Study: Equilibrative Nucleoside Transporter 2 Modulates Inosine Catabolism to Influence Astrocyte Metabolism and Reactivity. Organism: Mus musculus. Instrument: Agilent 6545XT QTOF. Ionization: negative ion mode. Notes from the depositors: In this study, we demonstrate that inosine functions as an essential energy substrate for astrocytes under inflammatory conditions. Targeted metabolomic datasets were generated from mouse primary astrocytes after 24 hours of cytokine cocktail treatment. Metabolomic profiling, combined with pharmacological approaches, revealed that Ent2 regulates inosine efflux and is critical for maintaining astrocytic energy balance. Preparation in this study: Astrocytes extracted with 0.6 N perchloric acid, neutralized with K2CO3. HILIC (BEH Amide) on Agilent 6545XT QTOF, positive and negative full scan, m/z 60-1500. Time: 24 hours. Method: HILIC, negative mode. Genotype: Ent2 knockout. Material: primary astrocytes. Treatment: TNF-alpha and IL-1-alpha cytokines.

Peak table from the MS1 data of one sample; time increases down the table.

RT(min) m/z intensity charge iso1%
0.27 66.0 3.5e2 - -
0.30 231.0 2.4e2 - -
0.33 131.0 3.4e2 - -
0.35 117.0 2.6e2 - -
0.39 69.0 3.8e2 - -
0.40 80.9 2.9e2 - -
0.50 66.0 3.2e2 - -
0.59 66.0 3.5e2 - -
0.71 117.0 3.6e2 - -
0.87 802.8 2.6e2 - -
0.88 1155.8 3.8e2 - -
0.88 685.9 3.5e2 - -
0.89 921.8 3.4e2 - -
1.50 72.0 3.2e2 - -
1.51 217.0 3.6e2 - -
1.51 71.0 3.4e2 - -
1.51 261.0 3.2e2 - -
1.60 269.0 3.3e2 - -
1.64 339.0 3.1e2 - -
1.70 73.0 2.9e2 - -
1.71 143.1 2.9e2 - -
1.83 92.0 3.3e2 - -
1.87 95.0 3.3e2 - -
1.90 53.0 3.3e2 - -
2.09 97.0 3.4e2 - -
2.13 69.0 3.8e2 - -
2.14 118.0 3.5e2 - -
2.15 162.8 3.8e2 - -
2.29 201.0 3.0e2 - -
2.38 73.0 3.2e2 - -
2.44 201.0 3.4e2 - -
2.46 89.0 3.8e2 - -
2.47 296.0 2.7e2 - -
2.49 103.0 2.6e2 - -
2.59 154.9 3.3e2 - -
2.64 73.0 3.2e2 - -
2.88 73.0 2.9e2 - -
2.97 287.0 3.4e2 - -
3.07 146.0 3.6e2 - -
3.12 173.0 3.2e2 - -
3.14 116.9 3.0e2 - -
3.15 197.0 2.8e2 - -
3.28 744.8 3.5e2 - -
3.29 805.8 3.1e2 - -
3.29 854.7 3.6e2 - -
3.30 1001.7 3.6e2 1 85
3.30 940.7 3.5e2 - -
3.30 337.0 2.5e2 - -
3.31 952.7 3.7e2 1 89
3.32 904.7 3.1e2 - -
3.34 932.7 2.8e2 - -
3.35 689.8 3.3e2 - -
3.37 1180.7 3.2e2 - -
3.38 961.8 2.9e2 - -
3.39 1030.7 3.1e2 - -
3.39 1374.6 2.8e2 - -
3.42 1010.8 3.7e2 - -
3.42 1275.7 2.5e2 - -
3.44 1060.7 3.0e2 - -
3.44 1009.8 2.3e2 - -
3.44 961.8 2.5e2 - -
3.45 1255.7 3.7e2 - -
3.46 1305.7 3.1e2 - -
3.49 1108.7 3.5e2 - -
3.49 749.8 3.5e2 - -
3.49 989.8 3.5e2 - -
3.50 1256.7 3.6e2 - -
3.51 1011.8 3.2e2 - -
3.52 847.8 3.3e2 - -
3.52 1374.6 2.3e2 - -
3.53 1040.3 3.6e2 - -
3.53 1238.7 3.4e2 - -
3.53 1332.7 3.6e2 1 121
3.53 1179.7 2.5e2 - -
3.54 1158.7 2.8e2 - -
3.55 1059.7 3.6e2 - -
3.55 1285.2 2.7e2 - -
3.56 991.8 3.9e2 - -
3.56 1304.7 3.8e2 - -
3.56 1109.7 2.7e2 - -
3.58 1206.7 3.8e2 1 102
3.58 1140.8 3.8e2 - -
3.58 1087.8 2.8e2 - -
3.58 1138.3 3.4e2 - -
3.58 1236.2 2.9e2 - -
3.59 1089.3 2.8e2 - -
3.60 1432.7 2.3e2 - -
3.66 1122.8 3.5e2 - -
3.66 130.1 2.9e2 - -
3.77 556.9 3.7e2 - -
3.77 516.9 3.6e2 - -
3.78 564.9 3.3e2 - -
3.79 217.0 3.4e2 - -
3.79 638.9 3.3e2 - -
3.81 201.0 3.5e2 - -
3.95 227.1 2.6e2 - -
4.04 99.0 3.0e2 - -
4.05 236.9 3.7e2 - -
4.11 256.1 3.8e2 - -
4.13 197.0 3.4e2 - -
4.19 61.0 3.4e2 - -
4.22 167.0 3.6e2 - -
4.36 154.1 3.4e2 - -
4.37 217.0 2.7e2 - -
4.38 97.0 3.2e2 - -
4.38 89.0 2.7e2 - -
4.43 220.9 2.7e2 - -
4.58 157.0 3.7e2 - -
4.60 61.0 3.7e2 - -
4.63 72.0 3.8e2 - -
4.68 181.1 3.1e2 - -
4.71 116.1 3.8e2 - -
4.77 62.0 2.9e2 - -
4.77 272.1 3.4e2 - -
4.77 78.0 3.2e2 - -
4.89 116.9 2.7e2 - -
4.91 190.0 2.9e2 - -
4.95 62.0 3.0e2 - -
4.96 97.0 2.8e2 - -
4.96 194.9 2.5e2 - -
5.03 136.9 3.8e2 - -
5.12 66.0 2.7e2 - -
5.23 428.0 3.5e2 - -
5.23 78.0 2.7e2 - -
5.25 176.9 3.8e2 - -
5.26 234.0 2.4e2 - -
5.44 198.9 3.8e2 - -
5.45 338.9 3.6e2 - -
5.45 181.0 3.3e2 - -
5.48 259.0 3.5e2 - -
5.68 373.0 3.4e2 - -
5.68 173.0 3.0e2 - -
5.69 155.0 3.2e2 - -
5.73 255.2 3.6e2 - -
5.74 193.0 3.5e2 - -
5.75 78.0 3.3e2 - -
5.85 373.0 3.7e2 - -
5.87 296.0 3.6e2 - -
5.88 625.9 3.4e2 - -
5.91 641.9 3.2e2 - -
5.96 172.1 3.7e2 - -
5.96 173.0 3.1e2 - -
5.98 88.0 3.1e2 - -
5.99 78.0 3.2e2 - -
6.00 373.0 3.4e2 - -
6.00 234.9 3.0e2 - -
6.02 173.1 3.8e2 - -
6.02 164.0 3.1e2 - -
6.10 197.0 3.0e2 - -
6.11 234.0 3.6e2 - -
6.14 164.0 3.0e2 - -
6.23 143.0 2.7e2 - -
6.24 338.0 3.6e2 - -
6.26 671.1 3.1e2 - -
6.36 174.9 2.9e2 - -
6.41 232.9 3.8e2 - -
6.45 417.1 2.5e2 - -
6.49 294.0 3.1e2 - -
6.54 255.2 3.6e2 - -
6.61 417.1 2.9e2 - -
6.66 155.9 2.7e2 - -
6.73 195.9 2.7e2 - -
6.84 156.9 2.3e2 - -
6.89 179.0 3.1e2 - -
6.94 265.1 2.7e2 - -
7.03 156.9 3.2e2 - -
7.05 258.9 2.6e2 - -
7.14 189.0 2.9e2 - -
7.18 265.1 2.9e2 - -
7.20 179.0 3.3e2 - -
7.23 80.9 3.6e2 - -
7.23 129.0 3.1e2 - -
7.30 258.9 3.1e2 - -
7.46 129.0 2.8e2 - -
7.47 259.6 3.7e2 - -
7.49 195.9 2.6e2 - -
7.51 199.0 3.7e2 - -
7.55 272.9 3.7e2 - -
7.55 258.9 3.0e2 - -
7.58 156.9 3.5e2 - -
7.63 1239.6 3.8e2 - -
7.64 1239.9 3.1e2 - -
7.64 1239.4 2.9e2 - -
7.72 292.9 3.1e2 - -
7.73 199.0 3.3e2 - -
7.77 257.0 3.2e2 - -
7.78 156.9 3.4e2 - -
7.83 179.0 3.1e2 - -
7.95 344.0 2.8e2 - -
8.06 477.7 3.2e2 - -
8.10 80.9 3.3e2 - -
8.12 120.0 2.6e2 - -
8.18 272.9 3.9e2 - -
8.20 120.0 3.3e2 - -
8.29 477.7 2.6e2 - -
8.30 195.9 2.6e2 - -
8.35 120.0 3.4e2 - -
8.39 344.0 3.5e2 - -
8.43 483.7 3.4e2 - -
8.43 195.9 2.9e2 - -
